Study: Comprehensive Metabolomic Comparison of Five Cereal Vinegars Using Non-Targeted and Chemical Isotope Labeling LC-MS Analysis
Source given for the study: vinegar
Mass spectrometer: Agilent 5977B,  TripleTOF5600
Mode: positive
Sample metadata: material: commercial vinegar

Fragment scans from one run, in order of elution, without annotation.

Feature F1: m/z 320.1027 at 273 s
Product m/z;rel_int
156.034;1.00
228.052;0.52
200.060;0.42
320.103;0.24
174.043;0.14
120.080;0.12
302.113;0.11
116.068;0.10
173.094;0.10
108.013;0.09
56.968;0.09
257.077;0.09
256.128;0.09
138.023;0.09

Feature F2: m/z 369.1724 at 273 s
Product m/z;rel_int
144.099;1.00
205.095;0.52
224.090;0.26
70.067;0.25
351.168;0.24
196.059;0.24
324.170;0.23
160.069;0.22
150.052;0.21
121.061;0.19
70.073;0.16
136.077;0.15
221.127;0.13
181.058;0.12

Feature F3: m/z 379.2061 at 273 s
Product m/z;rel_int
144.102;1.00
190.108;0.40
72.082;0.29
156.082;0.16
172.095;0.13
247.107;0.08
230.085;0.07
174.090;0.05
55.058;0.04
216.143;0.04
118.087;0.03
170.061;0.03
128.061;0.03
129.072;0.03

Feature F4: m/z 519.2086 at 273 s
Product m/z;rel_int
279.134;1.00
70.067;0.17
519.211;0.14
338.130;0.05
233.128;0.04
84.046;0.04
195.069;0.04
167.080;0.03
292.128;0.03
501.195;0.03
182.080;0.03
241.085;0.03
281.052;0.02

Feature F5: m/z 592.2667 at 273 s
Product m/z;rel_int
403.170;1.00
592.267;0.21
357.156;0.16
331.141;0.13
259.122;0.10
215.139;0.07
574.178;0.07
313.130;0.06
575.254;0.06
385.149;0.05
285.135;0.05
339.167;0.05
311.103;0.05
259.136;0.04

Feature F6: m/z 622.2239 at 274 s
Product m/z;rel_int
433.120;1.00
361.098;0.11
240.097;0.11
383.059;0.11
317.120;0.10
476.082;0.09
315.098;0.09
147.076;0.09
361.116;0.09
289.083;0.09
383.041;0.09
366.022;0.08
358.051;0.08
493.094;0.08

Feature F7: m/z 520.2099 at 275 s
Product m/z;rel_int
280.138;1.00
520.205;0.53
279.134;0.44
276.126;0.21
279.149;0.19
70.067;0.18
405.166;0.14
244.133;0.08
84.046;0.08
502.252;0.08
71.071;0.08
86.098;0.07
242.075;0.07
327.955;0.06

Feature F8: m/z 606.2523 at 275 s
Product m/z;rel_int
417.152;1.00
228.054;0.32
318.082;0.18
588.279;0.13
200.063;0.11
156.036;0.10
345.121;0.07
345.144;0.07
477.204;0.06
200.056;0.05
588.146;0.05
326.189;0.05
246.059;0.04
184.071;0.04

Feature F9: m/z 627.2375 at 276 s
Product m/z;rel_int
170.062;1.00
598.220;0.75
214.086;0.56
580.220;0.42
382.134;0.39
609.252;0.27
598.198;0.27
438.121;0.23
267.119;0.22
579.145;0.16
249.114;0.14
402.174;0.13
382.176;0.13
197.085;0.12

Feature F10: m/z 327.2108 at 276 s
Product m/z;rel_int
230.157;1.00
327.212;0.65
70.067;0.54
229.155;0.32
71.072;0.26
183.150;0.17
98.985;0.13
184.154;0.12
152.064;0.11
269.114;0.09
169.134;0.08
212.145;0.07
251.042;0.06
168.073;0.06

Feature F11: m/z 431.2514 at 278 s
Product m/z;rel_int
229.154;1.00
70.067;0.30
130.085;0.12
413.145;0.10
369.207;0.08
84.045;0.07
157.100;0.06
203.093;0.06
395.173;0.04
387.215;0.04
74.059;0.04
326.967;0.04
185.085;0.03
175.114;0.03

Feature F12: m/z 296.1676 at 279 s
Product m/z;rel_int
137.078;1.00
136.075;0.98
91.055;0.42
92.059;0.36
250.141;0.26
120.054;0.23
206.055;0.12
192.057;0.11
278.111;0.10
119.050;0.10
149.022;0.10
144.072;0.10
108.048;0.09
79.057;0.07

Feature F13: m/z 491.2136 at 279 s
Product m/z;rel_int
279.135;1.00
70.068;0.27
245.111;0.26
491.221;0.07
136.075;0.07
140.072;0.06
185.099;0.06
182.086;0.06
166.126;0.05
473.214;0.05
233.132;0.04
473.190;0.04
120.078;0.03
167.074;0.03

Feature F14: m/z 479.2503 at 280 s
Product m/z;rel_int
479.250;1.00
261.122;0.31
70.069;0.27
183.153;0.27
316.192;0.25
233.131;0.23
136.078;0.22
211.146;0.17
86.096;0.13
279.147;0.13
279.131;0.13
374.200;0.08
201.127;0.07
461.219;0.06

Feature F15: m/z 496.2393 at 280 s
Product m/z;rel_int
496.233;1.00
173.129;0.84
136.074;0.68
182.080;0.59
296.123;0.39
201.124;0.37
315.169;0.31
419.200;0.28
240.136;0.23
165.063;0.21
193.094;0.21
239.100;0.20
235.148;0.18
86.098;0.17

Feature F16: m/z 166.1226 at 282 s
Product m/z;rel_int
96.044;1.00
166.121;0.89
103.053;0.68
120.044;0.48
77.038;0.39
123.066;0.33
120.074;0.30
93.066;0.21
78.037;0.17
118.060;0.16
94.069;0.13
92.054;0.11
68.047;0.11
70.068;0.10

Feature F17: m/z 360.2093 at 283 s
Product m/z;rel_int
144.101;1.00
342.131;0.91
151.034;0.47
70.067;0.43
360.211;0.39
86.099;0.29
217.126;0.28
215.144;0.28
201.110;0.27
192.103;0.25
185.162;0.20
72.085;0.20
199.112;0.18
156.069;0.16

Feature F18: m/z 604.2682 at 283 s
Product m/z;rel_int
604.268;1.00
476.215;0.13
587.246;0.10
559.230;0.08
379.156;0.06
333.157;0.06
476.199;0.06
559.260;0.06
586.282;0.04
361.144;0.03
431.214;0.03
361.165;0.02
507.239;0.02
363.118;0.02

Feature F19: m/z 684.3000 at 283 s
Product m/z;rel_int
684.294;1.00
187.106;0.25
278.114;0.20
407.194;0.20
136.076;0.18
498.199;0.13
244.130;0.10
532.179;0.10
70.066;0.09
441.179;0.08
341.015;0.07
340.187;0.07
335.147;0.07
396.135;0.06

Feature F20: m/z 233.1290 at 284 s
Product m/z;rel_int
233.127;1.00
150.054;0.86
203.081;0.83
204.088;0.49
189.062;0.23
177.062;0.18
148.040;0.16
104.046;0.15
143.060;0.09
106.063;0.07
78.034;0.07
159.091;0.06
77.041;0.05
200.076;0.05

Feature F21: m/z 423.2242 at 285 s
Product m/z;rel_int
213.121;1.00
70.067;0.24
242.148;0.22
144.078;0.22
86.099;0.21
253.129;0.18
136.075;0.18
156.075;0.16
131.118;0.16
217.100;0.16
292.128;0.15
308.193;0.14
182.078;0.14
231.111;0.12

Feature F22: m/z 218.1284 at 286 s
Product m/z;rel_int
145.084;1.00
144.079;0.67
128.057;0.14
143.071;0.12
129.052;0.11
116.058;0.09
118.068;0.08
131.067;0.06
117.061;0.05
127.052;0.05
74.026;0.05
77.040;0.04
78.043;0.04
104.058;0.04

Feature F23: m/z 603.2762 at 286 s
Product m/z;rel_int
144.081;1.00
217.098;0.78
387.187;0.74
323.173;0.32
369.178;0.26
219.133;0.22
341.172;0.12
341.184;0.10
603.275;0.10
86.098;0.10
132.101;0.09
173.126;0.08
256.091;0.08
171.091;0.05

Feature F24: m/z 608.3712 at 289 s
Product m/z;rel_int
217.095;1.00
144.081;0.93
313.189;0.45
200.100;0.37
428.245;0.29
218.096;0.29
183.077;0.15
145.085;0.15
590.224;0.14
392.164;0.14
320.155;0.14
229.158;0.13
374.137;0.11
245.091;0.11

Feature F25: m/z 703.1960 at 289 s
Product m/z;rel_int
487.097;1.00
144.079;0.58
487.245;0.22
217.094;0.20
344.024;0.17
703.196;0.16
487.185;0.12
358.052;0.10
685.366;0.09
411.183;0.09
486.214;0.08
344.043;0.07
412.191;0.07
271.010;0.06

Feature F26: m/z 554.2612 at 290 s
Product m/z;rel_int
338.169;1.00
209.091;0.76
144.081;0.46
217.097;0.36
181.097;0.34
470.198;0.20
130.086;0.15
342.171;0.12
536.246;0.12
320.157;0.11
70.067;0.10
198.085;0.07
227.142;0.07
230.126;0.05

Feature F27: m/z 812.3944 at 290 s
Product m/z;rel_int
244.129;1.00
596.304;0.86
812.406;0.14
147.075;0.12
475.213;0.06
227.105;0.06
596.207;0.05
372.182;0.04
353.180;0.04
596.173;0.04
353.164;0.04
225.124;0.04
217.096;0.04
794.293;0.03

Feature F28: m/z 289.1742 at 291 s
Product m/z;rel_int
72.084;1.00
86.100;0.49
175.109;0.42
190.106;0.37
159.090;0.36
158.079;0.31
70.073;0.24
199.084;0.22
55.060;0.21
128.107;0.20
191.085;0.20
84.050;0.16
217.134;0.16
176.103;0.14

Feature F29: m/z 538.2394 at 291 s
Product m/z;rel_int
144.081;1.00
217.097;0.64
190.108;0.12
140.064;0.08
520.242;0.07
322.161;0.06
454.218;0.06
326.972;0.05
321.096;0.05
281.048;0.05
182.058;0.04
283.048;0.04
145.087;0.03
147.066;0.03

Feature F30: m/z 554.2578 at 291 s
Product m/z;rel_int
338.167;1.00
209.090;0.79
144.083;0.55
554.264;0.47
181.100;0.41
217.096;0.39
245.116;0.25
470.212;0.25
130.084;0.20
327.139;0.20
470.177;0.19
342.164;0.19
518.226;0.18
320.162;0.16

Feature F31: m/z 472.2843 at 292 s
Product m/z;rel_int
245.112;1.00
246.117;0.79
201.124;0.25
217.096;0.25
382.161;0.25
70.067;0.23
286.136;0.22
357.164;0.19
159.116;0.16
187.106;0.15
211.096;0.15
329.180;0.14
200.179;0.14
86.099;0.14

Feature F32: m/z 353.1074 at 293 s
Product m/z;rel_int
289.127;1.00
177.047;0.78
228.122;0.74
70.069;0.68
279.155;0.55
261.069;0.53
235.119;0.40
218.082;0.39
193.078;0.36
335.126;0.36
335.161;0.36
169.072;0.34
252.085;0.31
222.044;0.29

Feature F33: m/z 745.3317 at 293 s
Product m/z;rel_int
745.327;1.00
245.123;0.49
244.132;0.47
500.217;0.27
246.118;0.24
505.252;0.24
245.107;0.21
338.139;0.18
240.101;0.12
233.132;0.12
727.210;0.11
709.345;0.11
502.220;0.10
70.068;0.09

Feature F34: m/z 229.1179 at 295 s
Product m/z;rel_int
127.053;1.00
99.055;0.98
144.104;0.41
98.094;0.34
183.104;0.21
70.066;0.19
69.073;0.14
133.095;0.12
91.053;0.11
98.956;0.10
97.068;0.10
95.049;0.10
71.058;0.09
56.966;0.08

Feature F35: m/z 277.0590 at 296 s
Product m/z;rel_int
185.012;1.00
160.075;0.33
141.019;0.24
231.026;0.18
156.986;0.17
110.976;0.17
84.997;0.13
96.998;0.12
138.967;0.12
112.993;0.11
70.067;0.11
206.085;0.10
203.033;0.10
188.100;0.09

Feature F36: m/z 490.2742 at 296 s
Product m/z;rel_int
214.121;1.00
213.122;0.96
406.245;0.88
291.170;0.84
246.130;0.75
244.126;0.66
70.068;0.58
311.191;0.52
406.225;0.51
276.134;0.49
263.178;0.45
217.133;0.45
444.162;0.44
147.076;0.43

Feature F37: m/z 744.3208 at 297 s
Product m/z;rel_int
245.113;1.00
744.326;0.92
233.127;0.47
244.129;0.36
472.224;0.22
505.242;0.21
500.215;0.20
337.147;0.20
726.233;0.17
505.207;0.14
500.192;0.10
597.283;0.08
70.066;0.07
261.128;0.06

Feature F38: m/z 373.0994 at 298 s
Product m/z;rel_int
269.000;1.00
252.966;0.49
70.069;0.42
226.125;0.32
266.997;0.31
73.047;0.30
268.003;0.29
267.011;0.29
357.055;0.17
116.073;0.16
181.094;0.16
250.966;0.14
357.079;0.14
250.992;0.13

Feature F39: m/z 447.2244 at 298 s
Product m/z;rel_int
447.219;1.00
203.103;0.66
217.132;0.46
70.067;0.43
350.162;0.22
350.189;0.21
360.187;0.12
245.132;0.10
219.084;0.10
120.083;0.09
217.109;0.08
177.062;0.07
213.131;0.06
146.063;0.06

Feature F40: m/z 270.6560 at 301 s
Product m/z;rel_int
70.068;1.00
197.128;0.44
169.133;0.34
72.085;0.33
84.047;0.16
227.116;0.16
224.130;0.13
81.043;0.11
130.055;0.11
97.030;0.10
102.058;0.07
179.090;0.06
151.128;0.06
144.076;0.06

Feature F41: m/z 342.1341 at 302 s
Product m/z;rel_int
342.132;1.00
70.066;0.36
324.135;0.36
167.079;0.33
255.062;0.24
274.106;0.20
227.069;0.17
205.048;0.14
278.111;0.14
123.044;0.11
149.078;0.10
211.109;0.09
126.089;0.09
120.083;0.09

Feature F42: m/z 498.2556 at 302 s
Product m/z;rel_int
498.251;1.00
355.163;0.62
226.116;0.51
255.136;0.36
144.101;0.32
209.093;0.27
70.067;0.23
258.111;0.17
115.086;0.15
480.207;0.15
231.109;0.12
338.149;0.10
212.108;0.08
181.092;0.08

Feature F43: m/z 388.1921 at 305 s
Product m/z;rel_int
267.000;1.00
355.067;0.84
86.098;0.61
245.154;0.37
132.102;0.35
388.197;0.32
133.105;0.32
370.177;0.32
250.964;0.29
190.125;0.29
355.089;0.29
248.983;0.28
189.122;0.27
87.103;0.27

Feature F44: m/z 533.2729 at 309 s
Product m/z;rel_int
129.103;1.00
351.201;0.54
368.196;0.49
84.082;0.43
86.098;0.40
401.186;0.29
350.184;0.27
307.103;0.25
515.112;0.25
515.234;0.25
209.127;0.21
185.092;0.20
323.163;0.13
141.111;0.13

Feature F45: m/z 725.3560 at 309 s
Product m/z;rel_int
244.130;1.00
725.353;0.62
372.185;0.30
501.264;0.29
227.104;0.25
707.279;0.24
500.249;0.16
147.072;0.13
310.093;0.13
294.153;0.09
293.155;0.09
264.148;0.09
240.113;0.09
130.045;0.08

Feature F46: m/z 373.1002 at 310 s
Product m/z;rel_int
268.994;1.00
226.119;0.71
252.966;0.43
73.048;0.42
267.000;0.39
267.998;0.31
70.068;0.25
129.101;0.18
355.079;0.16
283.043;0.14
250.974;0.13
357.078;0.13
357.066;0.13
208.992;0.12

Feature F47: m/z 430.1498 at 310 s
Product m/z;rel_int
244.096;1.00
232.095;0.63
430.150;0.29
412.133;0.16
216.101;0.14
186.088;0.06
233.090;0.04
283.148;0.03
146.093;0.03
188.111;0.03
172.086;0.03
188.103;0.03
187.096;0.03
233.109;0.03

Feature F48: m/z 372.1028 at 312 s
Product m/z;rel_int
267.998;1.00
356.071;0.50
266.998;0.43
249.985;0.34
251.970;0.32
282.054;0.20
73.049;0.17
250.965;0.17
266.019;0.16
248.988;0.14
326.177;0.14
326.191;0.14
163.124;0.12
74.050;0.10

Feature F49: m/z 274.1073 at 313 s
Product m/z;rel_int
274.104;1.00
228.103;0.22
200.107;0.20
245.104;0.18
216.102;0.16
199.101;0.12
170.098;0.10
198.092;0.10
173.082;0.09
174.092;0.09
201.043;0.08
246.111;0.07
172.110;0.05
214.074;0.05

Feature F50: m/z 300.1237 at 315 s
Product m/z;rel_int
237.091;1.00
300.124;0.88
191.086;0.78
254.116;0.73
162.055;0.48
165.068;0.37
163.064;0.35
167.084;0.33
189.071;0.30
219.084;0.27
208.057;0.23
86.098;0.21
190.079;0.18
91.054;0.15

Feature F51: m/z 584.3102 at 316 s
Product m/z;rel_int
584.313;1.00
340.209;0.46
226.119;0.42
227.122;0.27
339.195;0.17
492.188;0.07
70.067;0.07
339.214;0.07
199.127;0.06
246.113;0.06
245.112;0.06
214.149;0.06
566.261;0.05
487.262;0.05

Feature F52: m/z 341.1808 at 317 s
Product m/z;rel_int
182.093;1.00
110.070;0.90
210.087;0.54
251.121;0.49
227.125;0.46
323.136;0.34
280.122;0.28
182.060;0.27
199.085;0.27
187.091;0.26
229.099;0.24
267.108;0.24
237.107;0.22
165.070;0.21

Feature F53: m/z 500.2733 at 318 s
Product m/z;rel_int
330.161;1.00
273.150;0.84
144.099;0.79
70.069;0.71
155.084;0.60
129.065;0.60
176.092;0.41
171.146;0.35
72.084;0.34
273.132;0.33
215.104;0.32
158.081;0.28
239.089;0.27
403.145;0.27

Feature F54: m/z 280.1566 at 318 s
Product m/z;rel_int
149.023;1.00
150.026;0.79
221.080;0.60
145.028;0.31
177.055;0.24
201.046;0.20
65.042;0.16
202.055;0.14
89.041;0.12
117.034;0.09
262.144;0.09
149.058;0.08
134.033;0.08
206.056;0.08

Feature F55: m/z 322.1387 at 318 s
Product m/z;rel_int
120.080;1.00
322.137;0.97
156.080;0.88
110.071;0.48
209.052;0.48
70.070;0.41
103.053;0.31
233.164;0.29
253.128;0.26
86.098;0.24
202.085;0.22
235.117;0.18
77.041;0.18
157.077;0.15

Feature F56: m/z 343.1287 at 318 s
Product m/z;rel_int
180.064;1.00
199.088;0.86
325.113;0.67
160.078;0.41
245.088;0.34
116.068;0.29
186.073;0.28
183.067;0.25
224.060;0.22
259.145;0.22
142.059;0.22
231.151;0.19
194.080;0.19
86.103;0.19

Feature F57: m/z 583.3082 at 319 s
Product m/z;rel_int
583.310;1.00
226.119;0.84
339.202;0.69
245.112;0.20
198.122;0.13
70.068;0.12
358.196;0.10
115.086;0.06
230.111;0.05
468.205;0.04
322.181;0.04
311.211;0.03
336.201;0.03
338.114;0.03

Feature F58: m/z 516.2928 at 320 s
Product m/z;rel_int
516.294;1.00
360.203;0.16
263.134;0.12
498.219;0.07
382.139;0.07
333.204;0.06
338.114;0.06
498.289;0.05
352.197;0.04
227.061;0.04
499.267;0.03
440.185;0.03
140.084;0.03
499.246;0.03

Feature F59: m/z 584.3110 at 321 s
Product m/z;rel_int
584.316;1.00
226.123;0.54
227.123;0.35
340.191;0.32
566.219;0.25
227.107;0.23
356.119;0.20
245.114;0.19
339.198;0.17
566.172;0.13
369.147;0.11
358.175;0.11
70.069;0.09
209.084;0.08

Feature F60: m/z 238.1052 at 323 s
Product m/z;rel_int
238.103;1.00
139.034;0.45
167.116;0.08
220.088;0.07
79.053;0.07
148.039;0.06
59.051;0.05
77.062;0.05
98.972;0.05
89.059;0.05
71.956;0.04
192.101;0.02
77.054;0.01
